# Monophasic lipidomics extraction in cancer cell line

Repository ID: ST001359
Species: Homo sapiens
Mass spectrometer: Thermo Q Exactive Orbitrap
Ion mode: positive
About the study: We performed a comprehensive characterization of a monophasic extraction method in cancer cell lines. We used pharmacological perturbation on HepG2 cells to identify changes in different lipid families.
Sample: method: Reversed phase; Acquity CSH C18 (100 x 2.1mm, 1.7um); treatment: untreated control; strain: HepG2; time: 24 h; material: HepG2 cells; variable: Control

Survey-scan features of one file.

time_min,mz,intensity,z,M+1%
6.61,864.5751,4.3e5,1,52
6.61,1010.3840,4.1e5,1,44
6.62,700.4877,2.7e6,1,46
6.62,798.4649,2.3e6,1,44
6.62,690.5057,1.2e6,1,44
6.62,820.4475,1.0e6,1,42
6.62,1038.3821,5.1e5,1,48
6.62,716.4610,4.3e5,1,30
6.62,1032.3659,3.5e5,1,34
6.62,1016.4005,3.5e5,1,47
6.64,750.5638,1.8e6,1,44
6.66,850.5437,3.9e6,1,47
6.66,573.4877,1.5e6,1,45
6.66,833.5165,9.2e5,1,60
6.66,800.5803,4.4e5,1,41
6.66,686.1818,3.9e5,1,56
6.66,877.4794,3.6e5,1,65
6.66,1193.7120,3.4e5,1,68
6.66,623.5035,3.4e6,1,50
6.66,883.5325,2.3e6,1,56
6.66,462.1465,2.1e6,1,38
6.66,855.4990,1.8e6,1,51
6.66,723.5404,1.5e6,1,49
6.66,445.1199,1.5e6,1,39
6.66,927.4961,1.4e6,1,48
6.66,1171.7308,1.0e6,1,67
6.66,821.5174,7.8e5,1,51
6.66,1047.4547,6.5e5,1,52
6.66,921.4887,6.2e5,1,60
6.66,790.2466,4.6e5,1,76
6.66,1025.4738,4.5e5,1,57
6.66,834.6225,3.7e5,1,49
6.66,518.4931,2.5e5,1,36
6.68,766.5367,1.3e6,1,48
6.68,380.2798,6.9e5,-,-
6.70,748.5482,2.7e6,1,45
6.70,858.5293,2.8e5,-,-
6.70,874.4960,2.7e5,1,49
6.71,862.6240,3.2e6,1,50
6.71,884.6057,1.4e6,1,55
6.71,986.5447,1.3e6,1,50
6.71,964.5635,8.9e5,1,53
6.71,836.5219,6.5e5,1,50
6.71,776.5183,5.3e5,1,47
6.71,844.6141,4.3e5,1,46
6.71,1106.5033,3.6e5,1,44
6.71,1078.5043,2.9e5,-,-
6.71,786.5044,2.7e5,1,62
6.73,464.4460,8.5e5,1,29
6.73,482.4566,8.2e5,1,39
6.73,719.5685,5.0e5,1,39
6.73,569.5622,4.1e5,1,42
6.74,716.5209,3.4e6,1,42
6.74,776.5758,3.2e5,-,-
6.74,1051.4898,2.6e5,1,54
6.75,824.4802,3.6e6,1,44
6.75,383.3305,1.3e6,1,29
6.75,742.4779,8.7e5,1,48
6.75,704.0472,4.1e5,-,-
6.75,1073.4699,3.5e5,1,58
6.75,860.6044,3.0e5,-,-
6.75,1001.4752,2.9e5,1,70
6.75,1156.3583,2.8e5,-,-
6.75,704.0156,2.7e5,-,-
6.76,931.5298,4.0e6,1,56
6.76,881.5145,3.8e6,1,48
6.76,599.5033,3.3e6,1,37
6.76,649.5193,2.8e6,1,44
6.76,859.5320,2.0e6,1,61
6.76,909.5483,1.7e6,1,65
6.76,846.4630,1.3e6,1,50
6.76,903.4968,8.0e5,1,46
6.76,953.5117,7.5e5,1,61
6.76,791.6267,7.1e5,1,53
6.76,1036.3989,6.4e5,1,38
6.76,705.0142,5.7e5,1,43
6.76,944.4372,5.4e5,1,53
6.76,947.5011,5.0e5,1,52
6.76,1064.3961,4.8e5,-,-
6.76,780.5172,4.0e5,1,31
6.76,897.4858,3.7e5,-,-
6.76,762.5759,3.5e5,1,57
6.76,1023.4531,3.4e5,1,58
6.76,1058.3837,3.1e5,1,39
6.76,938.4237,3.0e5,1,53
6.76,805.6352,3.0e5,1,60
6.76,715.5083,2.8e5,2,84
6.76,826.5905,2.7e5,1,56
6.76,840.4451,2.5e5,-,-
6.78,814.5574,2.6e5,1,71
6.80,716.2280,1.6e6,1,54
6.80,799.5468,8.5e5,1,48
6.80,363.2891,5.9e5,1,24
6.80,781.4842,2.7e5,-,-
6.81,830.4935,5.3e6,1,64
6.81,880.5844,5.0e6,1,57
6.81,816.5743,3.5e6,1,60
6.81,758.4969,2.9e6,1,46
6.81,826.5429,1.9e6,1,47
6.81,886.6526,1.7e6,1,60
